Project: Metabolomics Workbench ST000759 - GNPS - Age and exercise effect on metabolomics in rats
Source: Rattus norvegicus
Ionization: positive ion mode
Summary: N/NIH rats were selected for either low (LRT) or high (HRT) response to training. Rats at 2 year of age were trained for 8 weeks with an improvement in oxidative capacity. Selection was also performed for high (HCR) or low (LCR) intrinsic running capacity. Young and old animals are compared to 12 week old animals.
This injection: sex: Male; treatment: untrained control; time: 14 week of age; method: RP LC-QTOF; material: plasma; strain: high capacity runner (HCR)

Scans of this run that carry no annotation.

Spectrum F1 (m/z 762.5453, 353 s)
{"masses": [184.073, 185.075, 502.325, 579.486, 621.483, 703.464, 703.573, 704.573, 745.546, 762.555], "heights": [16, 2, 2, 2, 5, 3, 3, 49, 2, 100]}

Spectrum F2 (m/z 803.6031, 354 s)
{"masses": [184.073, 219.174, 220.177, 413.264, 619.468, 620.470, 743.457, 744.460, 744.551, 745.551, 782.562, 783.568], "heights": [43, 6, 4, 43, 7, 39, 5, 44, 7, 100, 37, 27]}

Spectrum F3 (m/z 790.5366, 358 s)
{"masses": [146.982, 184.073, 369.351, 404.388, 585.483, 607.467, 649.526, 731.458, 732.549, 751.569, 752.570, 790.539], "heights": [1, 4, 5, 2, 1, 11, 1, 12, 3, 1, 1, 100]}

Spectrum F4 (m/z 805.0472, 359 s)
{"masses": [146.982, 184.073, 465.235, 599.500, 621.482, 622.484, 745.473, 746.477, 746.561, 805.038], "heights": [9, 6, 4, 18, 100, 10, 97, 14, 3, 24]}

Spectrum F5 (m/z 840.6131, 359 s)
{"masses": [184.073, 782.565], "heights": [21, 100]}

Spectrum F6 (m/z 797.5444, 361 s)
{"masses": [184.073, 185.076, 186.078, 583.471, 645.484, 680.498, 707.457, 738.436, 738.463, 739.570, 766.532, 769.473, 778.529, 790.532], "heights": [53, 15, 11, 11, 18, 5, 14, 5, 4, 15, 100, 18, 5, 14]}

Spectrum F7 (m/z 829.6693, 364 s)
{"masses": [146.982, 184.074, 624.501, 645.481, 646.486, 769.476, 770.477, 771.569, 829.673], "heights": [3, 5, 9, 13, 79, 9, 100, 8, 5]}

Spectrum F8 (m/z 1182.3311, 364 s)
{"masses": [184.074, 717.563, 717.590, 718.596, 729.587, 754.526, 804.535, 806.566, 806.593, 807.560, 828.526, 828.574, 829.564, 1182.321], "heights": [15, 10, 66, 35, 36, 30, 33, 24, 15, 22, 35, 10, 10, 100]}

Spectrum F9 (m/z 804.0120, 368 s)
{"masses": [184.072, 185.079, 621.458, 621.486, 745.478, 745.513, 782.562, 783.569, 784.576], "heights": [54, 5, 7, 11, 12, 4, 88, 100, 54]}

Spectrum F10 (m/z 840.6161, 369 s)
{"masses": [184.073, 782.564, 840.616], "heights": [12, 100, 22]}

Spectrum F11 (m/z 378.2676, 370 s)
{"masses": [118.920, 136.932, 149.022, 162.946, 246.150, 256.961, 257.974, 264.271, 279.094, 295.182, 308.230, 361.297, 369.270, 378.271], "heights": [3, 3, 3, 18, 4, 3, 10, 11, 6, 5, 6, 5, 21, 100]}

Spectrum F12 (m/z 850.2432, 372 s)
{"masses": [184.072, 281.048, 341.014, 355.072, 371.102, 429.089, 445.120, 503.104, 519.135, 577.124, 782.562, 815.194, 815.229, 850.245], "heights": [9, 9, 9, 47, 28, 21, 18, 6, 7, 5, 36, 9, 6, 100]}

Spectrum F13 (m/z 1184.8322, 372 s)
{"masses": [184.074, 745.468, 746.482, 758.559, 759.583, 780.540, 781.545, 782.563, 783.565, 804.545, 805.546, 806.558, 828.523, 1184.828], "heights": [9, 9, 14, 11, 5, 5, 8, 72, 42, 100, 55, 7, 4, 90]}

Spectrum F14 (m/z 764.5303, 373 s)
{"masses": [579.532, 623.500, 764.528], "heights": [77, 68, 100]}

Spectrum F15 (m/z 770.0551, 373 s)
{"masses": [184.074, 579.529, 580.535, 581.536, 721.474, 752.548, 758.565, 759.565, 770.055], "heights": [6, 11, 100, 3, 3, 7, 16, 16, 6]}

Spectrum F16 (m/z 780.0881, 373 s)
{"masses": [184.073, 185.076, 575.499, 597.482, 721.473, 758.565, 759.566, 760.570], "heights": [45, 6, 4, 16, 22, 59, 100, 50]}

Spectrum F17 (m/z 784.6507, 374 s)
{"masses": [125.000, 184.073, 185.076, 186.078, 782.070], "heights": [5, 100, 45, 20, 7]}

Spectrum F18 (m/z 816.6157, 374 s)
{"masses": [184.073, 758.564, 816.611], "heights": [13, 100, 26]}

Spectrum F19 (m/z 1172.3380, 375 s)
{"masses": [184.072, 721.468, 745.457, 758.572, 759.567, 780.542, 781.547, 782.563, 804.546, 805.554, 806.544, 806.578, 828.579, 1172.330], "heights": [7, 6, 14, 52, 7, 60, 27, 45, 91, 6, 7, 7, 7, 100]}

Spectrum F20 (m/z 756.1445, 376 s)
{"masses": [125.000, 184.072, 185.072], "heights": [6, 100, 11]}

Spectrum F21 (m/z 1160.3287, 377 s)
{"masses": [184.072, 597.481, 721.469, 722.478, 758.564, 780.547, 781.551, 782.560, 804.549, 808.580, 1160.327], "heights": [7, 4, 7, 4, 53, 100, 29, 33, 41, 3, 98]}

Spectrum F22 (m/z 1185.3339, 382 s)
{"masses": [184.075, 721.479, 758.562, 780.550, 782.545, 784.587, 785.593, 804.544, 806.565, 808.567, 830.560, 831.557, 832.580, 1185.336], "heights": [3, 3, 4, 24, 3, 3, 3, 5, 45, 7, 6, 5, 3, 100]}

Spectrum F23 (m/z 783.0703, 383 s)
{"masses": [124.999, 184.073, 758.567, 759.567, 780.542, 781.550, 783.061], "heights": [3, 100, 9, 7, 11, 6, 5]}

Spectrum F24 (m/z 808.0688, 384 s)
{"masses": [184.073, 185.076, 602.518, 623.498, 624.500, 748.493, 784.577, 785.588, 806.558, 808.069], "heights": [100, 3, 4, 3, 15, 14, 14, 11, 12, 8]}

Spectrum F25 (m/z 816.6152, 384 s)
{"masses": [184.073, 758.564, 816.612], "heights": [13, 100, 29]}

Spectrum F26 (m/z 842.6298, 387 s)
{"masses": [184.073, 783.489, 784.580, 842.628], "heights": [11, 3, 100, 24]}

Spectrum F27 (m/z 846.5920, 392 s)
{"masses": [184.073, 663.474, 758.564, 759.564, 786.468, 787.464, 788.591, 843.900, 846.593], "heights": [12, 1, 2, 10, 2, 4, 1, 1, 100]}

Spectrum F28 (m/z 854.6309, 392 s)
{"masses": [184.073, 767.575, 796.579, 854.634], "heights": [11, 4, 100, 31]}

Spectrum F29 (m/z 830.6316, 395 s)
{"masses": [184.073, 647.498, 771.485, 772.580], "heights": [14, 10, 14, 100]}

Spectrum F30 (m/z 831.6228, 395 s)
{"masses": [184.073, 648.502, 772.491, 772.579, 773.583], "heights": [12, 9, 11, 7, 100]}

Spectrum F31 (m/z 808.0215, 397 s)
{"masses": [184.074, 185.075, 602.522, 624.492, 734.552, 748.493, 756.573, 758.565, 782.565, 783.565, 785.567, 796.572, 797.567, 804.979], "heights": [100, 10, 5, 35, 7, 39, 5, 9, 14, 12, 5, 5, 5, 7]}

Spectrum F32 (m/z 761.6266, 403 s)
{"masses": [86.098, 125.000, 184.072, 185.075, 497.341, 759.154], "heights": [4, 9, 100, 42, 4, 14]}

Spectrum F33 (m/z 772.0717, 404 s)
{"masses": [184.072, 185.076, 504.339, 577.511, 599.496, 600.495, 723.495, 724.493, 760.580, 761.582, 772.071], "heights": [45, 5, 3, 5, 11, 7, 16, 11, 100, 97, 31]}

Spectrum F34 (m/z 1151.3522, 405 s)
{"masses": [184.074, 723.486, 758.577, 760.580, 761.578, 782.564, 1151.348], "heights": [6, 5, 3, 80, 5, 100, 65]}

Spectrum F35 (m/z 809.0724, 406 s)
{"masses": [184.073, 625.514, 673.512, 674.518, 723.484, 724.493, 749.502, 760.578, 761.583, 782.562, 783.565, 797.503, 798.513, 809.075], "heights": [100, 16, 9, 7, 9, 9, 21, 80, 67, 75, 71, 13, 12, 45]}

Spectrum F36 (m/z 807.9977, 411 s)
{"masses": [184.073, 185.076, 786.591, 787.596, 788.601], "heights": [44, 4, 63, 100, 42]}

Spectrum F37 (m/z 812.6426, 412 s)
{"masses": [125.000, 184.072, 185.075, 186.077, 810.010], "heights": [5, 100, 49, 21, 9]}

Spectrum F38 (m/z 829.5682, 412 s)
{"masses": [184.074, 465.338, 506.366, 526.336, 687.447, 771.608, 787.598, 810.594, 829.575], "heights": [13, 1, 10, 10, 8, 4, 3, 6, 100]}

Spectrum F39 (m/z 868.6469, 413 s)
{"masses": [184.072, 810.595, 868.648], "heights": [10, 100, 29]}

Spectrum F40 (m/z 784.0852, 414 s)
{"masses": [184.072, 185.074, 625.518, 758.563, 762.612, 780.550, 781.546, 782.561], "heights": [100, 12, 3, 3, 3, 9, 6, 4]}

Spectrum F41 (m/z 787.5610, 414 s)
{"masses": [86.098, 125.000, 184.072, 184.962, 185.075, 524.368, 525.370, 785.088], "heights": [4, 9, 100, 4, 38, 3, 5, 18]}

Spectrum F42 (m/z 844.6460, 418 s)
{"masses": [184.073, 786.594, 844.647], "heights": [11, 100, 21]}

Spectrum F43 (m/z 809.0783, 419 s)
{"masses": [146.982, 184.072, 603.530, 625.511, 626.514, 749.503, 750.509, 786.592, 787.599, 788.603, 809.077], "heights": [11, 21, 24, 98, 10, 100, 13, 9, 11, 7, 32]}

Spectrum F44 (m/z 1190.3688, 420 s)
{"masses": [184.073, 625.511, 749.499, 786.593, 787.596, 800.610, 808.576, 809.581, 810.577, 1190.372], "heights": [4, 3, 5, 69, 3, 3, 89, 4, 3, 100]}

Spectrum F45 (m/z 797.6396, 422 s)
{"masses": [184.073, 185.077, 614.516, 625.516, 656.565, 738.509, 749.506, 786.594], "heights": [100, 6, 10, 4, 4, 18, 6, 49]}

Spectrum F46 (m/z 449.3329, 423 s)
{"masses": [59.064, 319.185, 350.335, 407.367, 449.337], "heights": [59, 2, 2, 2, 100]}

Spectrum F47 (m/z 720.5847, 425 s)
{"masses": [184.073, 579.531, 720.583], "heights": [24, 18, 100]}

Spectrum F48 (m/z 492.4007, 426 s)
{"masses": [60.082, 101.119, 102.129, 149.027, 251.046, 307.101, 363.172, 419.237, 475.299, 492.408], "heights": [4, 4, 100, 4, 9, 8, 24, 14, 41, 40]}

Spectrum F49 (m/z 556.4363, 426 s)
{"masses": [133.086, 177.111, 264.266, 265.269, 266.275, 267.277, 283.262, 371.226, 503.477, 536.531, 538.535, 539.416, 539.501, 556.438], "heights": [5, 5, 8, 32, 21, 12, 11, 35, 6, 15, 78, 8, 20, 100]}

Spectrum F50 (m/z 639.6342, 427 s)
{"masses": [88.114, 264.269, 516.511, 534.522, 552.532, 622.308, 639.637], "heights": [48, 7, 2, 22, 8, 2, 100]}

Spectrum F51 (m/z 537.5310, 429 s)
{"masses": [254.277, 264.267, 265.272, 266.273, 267.279, 281.293, 282.276, 283.281, 284.288, 285.284, 299.305, 519.321, 519.521, 537.529], "heights": [3, 9, 16, 12, 7, 9, 23, 4, 4, 4, 8, 4, 4, 100]}

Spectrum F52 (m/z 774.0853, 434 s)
{"masses": [184.072, 185.077, 579.530, 601.503, 601.523, 602.513, 725.505, 726.496, 726.519, 762.595, 763.599, 764.618, 774.083], "heights": [53, 5, 23, 4, 5, 5, 19, 4, 9, 100, 81, 3, 32]}

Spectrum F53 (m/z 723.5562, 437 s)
{"masses": [580.535, 581.539, 582.541, 723.559], "heights": [28, 20, 100, 76]}

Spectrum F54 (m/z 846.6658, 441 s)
{"masses": [184.073, 788.611, 846.658], "heights": [11, 100, 27]}

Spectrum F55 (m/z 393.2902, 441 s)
{"masses": [71.088, 113.133, 122.033, 149.023, 150.026, 151.029, 167.034, 168.038, 169.039, 262.156, 272.925, 280.163, 281.166, 393.293], "heights": [5, 3, 4, 89, 100, 60, 14, 8, 9, 7, 5, 5, 16, 63]}

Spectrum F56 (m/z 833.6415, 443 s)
{"masses": [184.073, 650.514, 650.580, 774.572, 788.614, 833.643], "heights": [1, 1, 12, 21, 1, 100]}

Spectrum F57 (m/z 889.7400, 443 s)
{"masses": [184.074, 788.611, 789.615, 790.616], "heights": [14, 100, 5, 3]}

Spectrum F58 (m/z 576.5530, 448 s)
{"masses": [89.062, 133.085, 177.111, 195.123, 277.212, 363.306, 377.324, 391.339, 447.255, 559.381, 559.523, 576.551], "heights": [2, 5, 1, 24, 1, 1, 3, 1, 1, 4, 2, 100]}

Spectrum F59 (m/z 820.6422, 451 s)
{"masses": [184.073, 761.549, 762.596], "heights": [18, 9, 100]}

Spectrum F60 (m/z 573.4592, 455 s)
{"masses": [59.063, 257.246, 299.262, 300.260, 313.275, 314.273, 327.287, 356.293, 537.487, 538.486, 556.436, 556.498, 573.461], "heights": [20, 3, 11, 13, 15, 16, 3, 3, 2, 54, 9, 3, 100]}

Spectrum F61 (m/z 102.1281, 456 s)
{"masses": [58.068, 60.048, 60.084, 74.098, 102.130], "heights": [4, 51, 38, 2, 100]}

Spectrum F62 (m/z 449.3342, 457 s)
{"masses": [59.063, 162.945, 262.254, 350.338, 410.306, 419.314, 449.337], "heights": [65, 3, 2, 4, 4, 29, 100]}

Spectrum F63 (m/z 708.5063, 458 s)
{"masses": [439.201, 495.265, 551.327, 607.387, 663.449, 708.507], "heights": [3, 17, 23, 37, 67, 100]}

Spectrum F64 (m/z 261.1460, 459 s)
{"masses": [82.995, 98.977, 140.002, 141.039, 160.035, 208.173, 244.134], "heights": [13, 100, 49, 49, 17, 30, 32]}

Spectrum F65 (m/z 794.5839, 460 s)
{"masses": [132.111, 132.138, 184.073, 611.490, 611.529, 611.613, 653.579, 699.278, 729.332, 735.524, 735.598, 735.629, 741.365, 792.038], "heights": [6, 69, 39, 8, 12, 26, 100, 16, 11, 58, 24, 9, 10, 9]}

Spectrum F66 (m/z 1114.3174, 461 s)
{"masses": [59.062, 787.686, 810.629, 811.634, 835.662, 836.696, 1114.303], "heights": [9, 34, 45, 46, 69, 12, 100]}

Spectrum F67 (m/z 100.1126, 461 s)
{"masses": [55.058, 83.087, 100.114], "heights": [100, 81, 91]}

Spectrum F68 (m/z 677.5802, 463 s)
{"masses": [59.064, 88.114, 579.532, 660.554, 677.572], "heights": [12, 2, 13, 3, 100]}

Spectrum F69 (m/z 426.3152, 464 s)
{"masses": [100.113, 104.106, 118.921, 162.946, 184.075, 222.020, 264.268, 285.188, 404.326, 409.182, 409.333, 417.312, 417.336, 426.316], "heights": [2, 1, 3, 12, 2, 4, 10, 1, 1, 1, 2, 15, 2, 100]}

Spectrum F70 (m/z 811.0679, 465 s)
{"masses": [184.072, 605.551, 626.555, 626.589, 627.586, 750.568, 750.593, 751.502, 751.569, 785.581, 786.588, 786.607, 792.665, 808.569], "heights": [46, 3, 7, 10, 64, 6, 9, 3, 100, 5, 5, 5, 17, 3]}

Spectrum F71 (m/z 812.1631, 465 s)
{"masses": [184.073, 628.585, 652.600, 653.597, 750.567, 751.566, 752.570, 787.661, 788.622, 788.670, 809.562, 809.652, 810.650, 812.160], "heights": [85, 14, 16, 8, 21, 10, 25, 83, 13, 59, 9, 100, 97, 55]}

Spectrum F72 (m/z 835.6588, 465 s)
{"masses": [652.595, 776.586, 835.658], "heights": [10, 19, 100]}

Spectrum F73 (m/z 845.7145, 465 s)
{"masses": [184.073, 758.566, 787.592, 787.661, 845.703], "heights": [17, 5, 9, 100, 22]}

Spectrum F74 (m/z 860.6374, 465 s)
{"masses": [184.070, 677.544, 776.585, 800.534, 801.113, 801.515, 801.550, 802.602, 802.625, 809.644, 826.544, 830.638, 835.642, 835.672], "heights": [17, 8, 12, 13, 9, 11, 7, 19, 100, 18, 7, 42, 13, 16]}

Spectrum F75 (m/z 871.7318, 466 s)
{"masses": [184.073, 813.680, 871.729], "heights": [15, 100, 16]}

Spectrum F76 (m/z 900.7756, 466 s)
{"masses": [184.073, 813.678, 900.774], "heights": [12, 100, 11]}

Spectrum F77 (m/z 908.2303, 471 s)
{"masses": [223.060, 266.998, 281.051, 297.081, 341.016, 355.068, 371.100, 429.086, 445.119, 836.653, 849.647, 850.666, 878.091, 908.232], "heights": [2, 3, 4, 2, 5, 16, 17, 10, 14, 1, 2, 2, 2, 100]}

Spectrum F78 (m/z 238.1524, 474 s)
{"masses": [84.083, 88.113, 112.051, 125.070, 137.039, 137.073, 165.092, 179.084, 179.152, 196.141, 203.112, 221.107, 221.154, 238.156], "heights": [14, 22, 7, 6, 6, 10, 7, 7, 8, 17, 8, 14, 11, 100]}

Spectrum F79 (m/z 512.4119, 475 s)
{"masses": [89.062, 133.086, 177.109, 221.130, 327.200, 495.382, 495.402, 495.487, 512.410], "heights": [7, 12, 7, 3, 53, 5, 2, 4, 100]}

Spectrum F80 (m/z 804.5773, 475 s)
{"masses": [184.073, 185.075, 186.078, 413.263, 414.268, 621.481, 663.547, 663.567, 745.463, 745.487, 746.589, 761.502, 761.542, 801.968], "heights": [32, 13, 5, 100, 99, 22, 4, 4, 7, 12, 4, 3, 22, 4]}

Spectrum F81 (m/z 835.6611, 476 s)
{"masses": [652.596, 776.587, 835.658], "heights": [11, 20, 100]}

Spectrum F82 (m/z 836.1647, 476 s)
{"masses": [652.596, 653.603, 776.585, 777.592, 836.158], "heights": [73, 6, 100, 13, 15]}

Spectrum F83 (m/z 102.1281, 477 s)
{"masses": [58.068, 60.048, 60.085, 74.099, 102.129], "heights": [4, 57, 38, 2, 100]}

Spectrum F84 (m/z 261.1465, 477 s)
{"masses": [59.060, 83.003, 98.979, 99.987, 140.000, 140.996, 141.010, 141.039, 160.034, 200.997, 201.095], "heights": [4, 10, 100, 75, 13, 6, 9, 60, 37, 23, 23]}

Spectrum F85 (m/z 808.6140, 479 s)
{"masses": [184.073, 603.531, 625.514, 625.627, 667.598, 749.506, 749.618], "heights": [14, 5, 22, 6, 100, 29, 16]}

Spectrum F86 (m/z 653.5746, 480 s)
{"masses": [59.064, 88.124, 102.123, 269.268, 298.288, 311.296, 312.303, 356.277, 356.296, 397.297, 635.617, 653.574], "heights": [31, 1, 6, 1, 6, 2, 5, 5, 2, 5, 3, 100]}

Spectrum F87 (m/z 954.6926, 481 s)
{"masses": [184.075, 413.277, 575.507, 808.578, 823.675, 826.672, 867.661, 867.684, 872.623, 894.586, 895.530, 896.701, 923.621, 954.700], "heights": [1, 3, 4, 1, 4, 2, 16, 9, 2, 2, 1, 2, 4, 100]}

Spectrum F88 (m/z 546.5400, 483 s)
{"masses": [88.113, 89.060, 100.110, 133.083, 151.097, 347.298, 347.309, 528.119, 529.373, 529.421, 546.535], "heights": [2, 3, 3, 5, 48, 6, 7, 4, 3, 4, 100]}

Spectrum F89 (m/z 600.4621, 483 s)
{"masses": [89.059, 133.084, 177.112, 221.139, 299.259, 313.273, 327.288, 371.223, 383.314, 415.253, 439.379, 565.514, 583.443, 600.462], "heights": [2, 5, 3, 2, 2, 7, 9, 2, 4, 20, 5, 16, 5, 100]}

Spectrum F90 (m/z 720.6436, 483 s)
{"masses": [100.113, 184.073, 369.345, 579.526, 603.589, 660.488, 720.641], "heights": [17, 6, 4, 100, 12, 7, 84]}

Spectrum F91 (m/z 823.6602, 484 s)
{"masses": [640.595, 764.586, 823.657], "heights": [11, 22, 100]}
